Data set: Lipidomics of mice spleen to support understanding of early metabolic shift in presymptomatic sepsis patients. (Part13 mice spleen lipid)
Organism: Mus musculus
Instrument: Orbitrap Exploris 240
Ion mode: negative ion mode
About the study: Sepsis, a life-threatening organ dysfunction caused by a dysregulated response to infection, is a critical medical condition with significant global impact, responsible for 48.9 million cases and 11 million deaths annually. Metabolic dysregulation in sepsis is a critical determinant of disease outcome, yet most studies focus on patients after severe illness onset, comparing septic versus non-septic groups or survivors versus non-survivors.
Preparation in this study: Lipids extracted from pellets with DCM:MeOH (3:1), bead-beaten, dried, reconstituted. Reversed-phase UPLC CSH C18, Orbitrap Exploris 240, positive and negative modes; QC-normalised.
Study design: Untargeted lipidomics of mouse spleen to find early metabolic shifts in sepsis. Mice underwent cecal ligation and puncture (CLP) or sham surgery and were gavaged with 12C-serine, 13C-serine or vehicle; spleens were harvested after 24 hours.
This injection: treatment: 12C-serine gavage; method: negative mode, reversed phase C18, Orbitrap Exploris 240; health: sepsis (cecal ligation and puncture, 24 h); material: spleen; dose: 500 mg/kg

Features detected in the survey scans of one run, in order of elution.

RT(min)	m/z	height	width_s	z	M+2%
6.78	952.051	1.5e5	5	1	81
6.79	909.550	4.3e5	7	1	21
6.79	968.101	1.0e5	11	-	-
6.80	918.547	4.8e5	8	1	-
6.80	980.517	2.4e5	9	1	-
6.80	933.126	1.7e5	9	1	63
6.81	1048.505	1.4e5	9	1	34
6.81	986.533	1.3e5	8	1	-
6.83	840.532	1.6e5	8	1	-
6.83	929.132	1.5e5	12	1	-
6.83	932.135	1.2e5	12	-	-
6.83	966.104	1.1e5	11	1	-
6.84	341.049	3.1e5	34	-	-
6.84	806.103	1.0e5	12	1	32
6.85	958.149	1.3e5	9	1	31
6.85	814.560	1.1e5	10	-	-
6.86	770.512	7.8e5	7	1	16
6.86	1007.148	4.1e5	11	1	86
6.86	931.133	1.8e5	12	-	-
6.86	947.177	1.3e5	16	-	-
6.86	313.968	1.1e5	30	-	-
6.87	880.486	1.4e5	8	1	-
6.87	740.505	1.0e5	11	1	-
6.89	1030.048	2.0e5	8	1	35
6.89	1028.050	1.7e5	9	1	-
6.89	1011.128	1.7e5	8	1	32
6.89	956.150	1.7e5	8	1	-
6.89	1038.078	1.4e5	11	1	-
6.91	818.516	2.7e5	7	1	-
6.95	305.936	9.4e4	12	-	-
6.96	810.528	2.6e5	9	1	-
6.96	221.889	1.2e5	25	-	-
6.96	219.892	1.1e5	24	-	-
6.96	297.869	1.0e5	28	-	-
6.97	303.939	1.3e5	26	-	-
6.98	261.892	2.4e5	32	-	-
6.98	263.889	1.6e5	29	-	-
6.98	850.624	1.2e5	9	1	-
7.00	788.523	1.6e5	8	1	-
7.01	221.842	5.6e5	32	-	-
7.01	223.840	1.2e5	33	-	-
7.02	259.816	9.8e4	24	-	-
7.03	856.510	4.5e5	9	1	18
7.03	257.819	2.6e5	28	-	-
7.03	255.822	2.4e5	22	-	-
7.03	494.106	2.2e5	31	-	-
7.03	986.468	1.9e5	8	1	20
7.04	924.498	1.7e5	7	1	18
7.04	734.497	1.3e5	8	1	-
7.05	918.481	3.1e5	9	1	19
7.05	979.450	1.2e5	8	1	28
7.08	836.581	4.3e5	9	1	13
7.08	773.580	1.6e5	9	1	-
7.09	205.840	4.2e5	25	-	-
7.09	902.591	2.8e5	9	1	-
7.11	207.837	4.2e5	25	-	-
7.11	209.834	1.5e5	23	-	-
7.15	720.222	4.0e5	7	1	60
7.15	912.518	2.0e5	9	-	-
7.15	828.507	1.3e5	8	-	-
7.15	1104.449	1.0e5	11	1	-
7.15	860.502	9.7e4	8	1	-
7.16	844.531	6.8e5	9	1	13
7.16	766.515	2.8e5	8	1	31
7.16	886.061	1.8e5	5	1	-
7.16	859.198	1.7e5	7	-	-
7.16	815.232	9.9e4	7	-	-
7.17	916.146	3.9e5	7	1	74
7.17	906.502	3.7e5	10	1	21
7.17	701.297	3.5e5	7	1	23
7.17	888.059	2.5e5	5	1	60
7.17	974.488	2.4e5	8	1	-
7.17	730.251	2.3e5	9	1	-
7.17	710.193	2.1e5	7	1	97
7.17	948.069	1.5e5	7	1	43
7.17	946.071	1.1e5	7	1	-
7.18	860.198	1.5e5	6	1	-
7.18	913.523	1.2e5	9	-	-
7.18	937.176	1.1e5	5	1	67
7.18	793.534	1.1e5	8	1	-
7.18	922.170	1.0e5	5	1	-
7.19	956.101	1.5e5	7	1	87
7.19	732.497	1.1e5	8	1	-
7.19	1042.480	1.1e5	20	-	-
7.20	492.109	2.3e5	31	-	-
7.22	585.329	4.1e5	14	1	23
7.22	863.160	1.2e5	8	1	68
7.23	817.158	2.9e5	8	1	58
7.23	803.104	1.2e5	6	-	-
7.23	1151.478	9.7e4	7	1	-
7.24	1021.522	2.5e5	7	1	17
7.24	983.517	1.6e5	7	1	-
7.24	943.506	1.4e5	7	1	48
7.24	736.492	1.4e5	9	-	-
7.24	727.108	1.3e5	9	-	-
7.24	1005.494	1.1e5	6	1	-
7.24	728.108	1.0e5	8	1	31
7.25	893.155	3.1e5	12	1	81
7.25	1083.494	3.1e5	7	1	-
7.25	1001.519	1.5e5	8	1	-
7.26	1015.508	5.2e5	7	1	19
7.26	969.509	1.1e5	7	1	-
7.27	861.553	1.4e5	9	1	-
7.28	896.152	1.8e5	11	-	-
7.28	878.216	1.2e5	9	1	40
7.28	911.526	1.1e5	5	-	-
7.28	1030.463	1.1e5	12	1	-
7.29	1086.475	1.8e5	10	-	-
7.29	960.454	1.4e5	9	-	-
7.29	492.362	1.0e5	10	-	-
7.29	297.047	9.9e4	9	-	-
7.30	962.534	4.5e5	10	-	-
7.30	760.513	4.2e5	13	-	-
7.30	1024.504	4.2e5	10	1	-
7.30	896.553	2.7e5	9	-	-
7.30	494.245	1.7e5	53	-	-
7.30	879.527	1.6e5	9	1	-
7.30	1040.479	1.0e5	11	-	-
7.31	239.949	6.8e5	3	-	-
7.31	225.897	6.1e5	3	-	-
7.31	231.932	2.7e5	10	-	-
7.31	205.988	2.2e5	3	-	-
7.31	227.895	2.0e5	3	-	-
7.31	241.946	1.8e5	3	-	-
7.31	1031.536	1.4e5	9	1	-
7.31	819.532	1.1e5	10	-	-
7.32	830.495	4.4e5	9	1	-
7.32	1017.485	1.8e5	7	1	20
7.32	352.853	1.6e5	3	-	-
7.32	1029.230	9.7e4	6	-	-
7.32	1087.480	9.3e4	11	1	-
7.33	816.531	5.9e5	9	1	45
7.33	878.523	2.8e5	9	-	-
7.33	491.359	2.7e5	12	-	-
7.33	803.196	2.4e5	8	1	54
7.33	843.549	2.4e5	11	-	-
7.33	963.538	2.1e5	10	-	-
7.33	940.539	1.4e5	9	1	39
7.33	877.215	1.3e5	12	-	-
7.33	1154.464	1.1e5	12	-	-
7.33	318.937	9.8e4	18	-	-
7.33	972.492	9.4e4	10	1	-
7.35	892.464	3.1e5	9	1	-
7.35	911.571	2.7e5	7	1	-
7.35	910.522	2.1e5	10	-	-
7.35	884.518	2.0e5	10	-	-
7.35	761.516	1.7e5	12	-	-
7.35	1092.493	1.6e5	12	1	27
7.35	946.493	1.4e5	10	1	-
7.35	978.507	1.4e5	9	1	-
7.35	1085.474	1.3e5	8	-	-
7.35	685.481	1.2e5	19	-	-
7.35	1014.481	1.1e5	10	-	-
7.35	1026.510	9.4e4	8	-	-
7.36	898.481	1.2e5	10	-	-
7.36	1030.523	9.5e4	8	-	-
7.39	493.242	5.6e5	60	-	-
7.39	346.018	2.7e5	52	1	-
7.39	228.960	1.4e5	13	-	-
7.40	812.582	1.1e5	9	1	-
7.40	560.205	9.3e4	6	1	89
7.41	720.497	2.9e5	8	1	-
7.42	502.138	2.8e5	51	-	-
7.43	814.500	9.7e4	8	-	-
7.44	207.837	3.2e5	10	-	-
7.44	257.819	1.6e5	10	-	-
7.44	271.921	1.6e5	52	-	-
7.46	205.840	2.9e5	12	-	-
7.46	607.328	1.3e5	40	-	-
7.48	492.109	2.1e5	10	-	-
7.48	310.905	1.0e5	12	-	-
7.48	815.504	9.3e4	10	-	-
7.49	255.822	1.8e5	9	-	-
7.49	988.546	1.5e5	22	-	-
7.49	970.083	1.0e5	4	-	-
7.50	951.179	5.7e5	6	1	-
7.50	983.537	1.9e5	10	-	-
7.50	968.086	1.3e5	7	-	-
7.50	248.900	9.2e4	8	-	-
7.51	922.076	6.4e5	6	1	96
7.51	856.511	3.4e5	8	1	25
7.51	1050.519	2.3e5	6	1	-
7.51	494.106	1.9e5	11	-	-
7.51	308.908	1.6e5	18	-	-
7.51	958.053	1.0e5	3	-	-
7.52	920.562	5.8e5	10	1	19
7.52	648.482	4.8e5	7	1	-
7.52	203.087	4.5e5	12	-	-
7.52	859.185	4.1e5	6	1	68
7.52	931.153	3.3e5	8	1	-
7.52	671.099	2.1e5	6	1	-
7.52	918.205	1.9e5	3	-	-
7.52	880.152	1.8e5	7	1	-
7.52	982.087	1.4e5	4	1	-
7.52	930.112	1.4e5	5	-	-
7.52	986.469	1.2e5	9	-	-
7.52	227.495	9.7e4	12	-	-
7.53	894.159	4.3e5	8	1	-
7.53	892.172	3.2e5	5	-	-
7.53	653.088	3.2e5	5	1	23
7.53	962.081	2.7e5	7	1	81
7.53	953.122	2.7e5	7	-	-
7.53	954.123	2.6e5	7	1	51
7.53	842.547	2.5e5	8	-	-
7.53	900.498	2.1e5	8	1	-
7.53	918.481	2.1e5	9	1	-
7.53	952.051	1.9e5	6	1	82
7.53	597.485	1.9e5	6	-	-
7.53	735.538	1.6e5	10	-	-
7.53	772.528	1.6e5	8	-	-
7.53	822.154	1.5e5	6	-	-
7.53	761.553	1.4e5	7	-	-
7.53	955.450	1.2e5	9	-	-
7.53	956.051	1.2e5	4	-	-
7.53	857.129	1.1e5	5	-	-
7.53	669.382	9.8e4	7	-	-
7.54	580.495	7.7e5	7	1	-
7.54	832.511	4.4e5	8	1	-
7.54	982.533	3.1e5	12	-	-
7.54	853.134	2.7e5	5	1	64
7.54	570.466	2.5e5	6	1	44
7.54	786.528	2.2e5	11	1	-
7.54	962.470	1.7e5	9	1	-
7.54	804.107	9.3e4	7	-	-
7.55	894.481	3.4e5	9	1	-
7.55	838.186	2.2e5	8	-	-
7.55	736.534	1.3e5	8	1	-
7.55	803.106	1.1e5	9	-	-
7.55	882.153	1.0e5	6	-	-
7.55	811.482	9.4e4	6	-	-
7.56	893.157	4.6e5	8	-	-
7.56	734.534	3.3e5	7	-	-
7.56	203.074	1.6e5	15	-	-
7.56	904.536	1.1e5	11	-	-
7.56	201.071	1.0e5	9	-	-
7.56	206.966	9.9e4	9	-	-
7.57	685.151	2.3e5	7	1	54
7.57	655.068	1.4e5	3	-	-
7.57	1058.467	1.1e5	11	-	-
7.57	567.088	1.1e5	4	-	-
7.59	924.494	1.2e5	16	-	-
7.59	742.538	1.2e5	8	-	-
7.59	377.273	9.3e4	7	-	-
7.60	1069.497	1.6e5	12	-	-
7.60	994.491	1.3e5	14	-	-
7.61	1006.522	1.4e5	10	-	-
7.61	814.539	1.2e5	8	-	-
7.61	764.545	1.1e5	7	-	-
7.62	793.534	3.9e5	11	-	-
7.62	1001.508	3.6e5	9	1	-
7.62	887.529	2.6e5	7	-	-
7.62	916.540	2.3e5	11	-	-
7.62	820.553	2.2e5	10	-	-
7.63	794.531	3.8e5	10	1	-
7.63	860.519	3.6e5	9	1	-
7.63	1062.477	2.8e5	10	1	-
7.63	922.493	2.3e5	9	-	-
7.63	993.486	2.2e5	10	-	-
7.63	641.106	1.7e5	7	1	60
7.63	948.491	1.4e5	7	1	-
7.63	1016.480	1.4e5	10	1	-
7.63	936.537	1.3e5	13	-	-
7.63	955.515	1.2e5	8	-	-
7.64	854.522	4.7e5	10	1	-
7.64	757.191	4.4e5	7	-	-
7.64	299.002	4.2e5	75	-	-
7.64	758.191	3.5e5	7	1	44
7.64	834.566	2.0e5	9	1	-
7.64	900.119	1.8e5	7	-	-
7.64	990.481	1.6e5	11	-	-
7.65	593.122	6.2e5	9	1	-
7.65	938.534	5.1e5	11	1	18
7.65	829.193	4.9e5	6	1	54
7.65	821.189	4.0e5	7	1	47
7.65	505.051	3.8e5	7	1	32
7.65	886.521	3.1e5	9	-	-
7.65	445.085	3.1e5	6	1	-
7.65	819.550	3.1e5	10	-	-
7.65	1068.492	2.7e5	12	-	-
7.65	1130.463	1.9e5	10	1	-
7.65	858.525	1.4e5	8	1	-
7.65	857.116	1.4e5	4	1	-
7.65	984.530	1.2e5	14	-	-
7.65	917.542	1.2e5	10	1	-
7.65	1198.452	1.2e5	5	1	-
7.65	967.173	1.1e5	7	-	-
7.65	828.195	1.1e5	8	-	-
7.65	917.166	1.1e5	6	-	-
7.65	916.164	1.0e5	6	-	-
7.65	920.497	9.8e4	7	-	-
7.66	1000.505	5.9e5	11	-	-
7.66	952.096	3.2e5	6	1	54
7.66	877.160	3.1e5	7	1	-
7.66	1007.535	2.1e5	11	1	-
7.66	901.119	1.7e5	5	-	-
7.66	1061.473	1.7e5	11	-	-
7.66	928.506	1.4e5	12	-	-
7.66	923.499	1.3e5	9	-	-
7.66	862.516	1.2e5	9	1	-
7.66	950.494	9.3e4	11	-	-
7.67	954.508	1.4e5	12	-	-
7.67	522.195	1.3e5	16	-	-
7.67	849.085	1.2e5	6	-	-
7.67	918.164	1.2e5	6	-	-
7.67	991.483	1.1e5	9	-	-
7.67	1192.436	1.1e5	3	-	-
7.67	847.087	1.0e5	6	-	-
7.67	1123.446	1.0e5	6	1	-
7.68	820.188	5.9e5	7	-	-
7.68	204.974	1.9e5	39	-	-
7.68	798.163	1.9e5	8	1	-
7.68	271.007	1.0e5	41	-	-
7.68	848.087	9.7e4	6	-	-
7.69	876.158	5.4e5	8	-	-
7.69	884.053	3.5e5	6	1	50
7.69	942.067	1.1e5	9	-	-
7.71	882.055	2.8e5	7	1	-
7.72	688.492	4.4e5	9	1	-
7.73	313.968	1.3e5	18	-	-
7.73	219.892	1.2e5	17	-	-
7.74	263.889	1.7e5	18	-	-
7.74	209.834	1.4e5	18	-	-
7.75	255.822	2.0e5	19	-	-
7.76	257.819	1.9e5	17	-	-
7.76	708.497	1.3e5	7	1	-
7.76	722.512	1.2e5	9	1	-
7.76	223.840	9.3e4	18	-	-
7.77	205.840	3.7e5	18	-	-
7.77	207.837	3.4e5	19	-	-
7.77	231.918	1.3e5	19	-	-
7.77	303.939	9.7e4	10	-	-
7.78	221.842	5.2e5	18	-	-
7.78	215.868	3.3e5	21	-	-
7.78	261.892	2.3e5	19	-	-
7.78	221.889	1.1e5	19	-	-
7.78	231.871	9.9e4	81	-	-
7.79	761.581	1.7e5	9	1	-
7.80	843.167	7.0e5	8	1	55
7.81	862.091	5.4e5	7	1	82
7.81	852.063	3.4e5	7	1	100
7.81	872.119	2.2e5	7	1	54
7.81	494.106	2.1e5	16	1	39
7.83	229.920	2.0e5	20	-	-
7.84	870.478	1.9e5	10	1	-
7.84	1007.149	1.5e5	21	-	-
7.84	1009.145	1.1e5	10	1	-
7.85	833.189	5.4e5	7	1	64
7.85	567.088	3.5e5	7	1	35
7.85	521.082	2.8e5	7	1	30
7.85	959.536	2.1e5	10	-	-
7.85	504.135	2.1e5	16	1	-
7.85	938.467	1.2e5	9	-	-
7.85	931.132	1.2e5	7	-	-
7.85	845.566	1.1e5	12	1	-
7.85	815.174	1.0e5	8	1	-
7.85	939.161	9.7e4	8	1	73
7.86	893.155	6.7e5	7	1	75
7.86	896.562	6.6e5	12	1	19
7.86	814.539	4.4e5	9	1	16
7.86	869.165	4.0e5	8	1	95
7.86	803.105	2.9e5	7	1	69
7.86	874.482	2.5e5	9	-	-
7.86	1088.491	1.1e5	12	-	-
7.86	933.108	9.8e4	9	-	-
7.86	946.578	9.5e4	8	1	-
7.87	879.193	4.9e5	7	1	60
7.87	512.166	2.1e5	24	1	35
7.87	964.549	2.0e5	10	1	-
7.87	880.537	1.4e5	10	1	37
7.87	817.158	1.2e5	10	1	61
7.88	868.465	5.2e5	9	1	-
7.88	958.533	3.9e5	12	-	-
7.88	936.452	2.7e5	10	1	-
7.88	818.547	2.4e5	12	-	-
7.88	1026.520	2.3e5	11	1	26
7.88	229.874	2.2e5	22	-	-
7.88	796.466	1.4e5	9	1	44
7.88	1008.149	1.4e5	20	-	-
7.88	863.162	1.4e5	6	1	63
7.88	852.490	1.3e5	5	1	-
7.88	836.475	1.3e5	9	1	-
7.88	1004.439	1.2e5	10	1	-
7.88	1094.507	1.1e5	10	-	-
7.89	998.423	1.4e5	9	1	-
7.89	875.485	1.1e5	12	-	-
7.90	502.138	3.3e5	18	1	-
7.90	252.997	1.9e5	20	-	-
7.90	772.528	1.2e5	12	-	-
7.91	773.533	2.2e5	10	1	-
7.91	492.109	2.2e5	16	-	-
7.92	832.527	9.9e4	4	-	-
7.99	790.539	4.3e5	20	1	-
7.99	1093.104	3.8e5	12	-	-
7.99	1133.151	1.4e5	9	-	-
7.99	1048.114	1.2e5	9	-	-
8.00	1090.104	5.2e5	12	-	-
8.00	434.872	1.3e5	16	-	-
8.00	1084.130	1.2e5	14	-	-
8.01	1069.065	3.9e5	10	1	-
8.01	1055.090	3.5e5	10	1	-
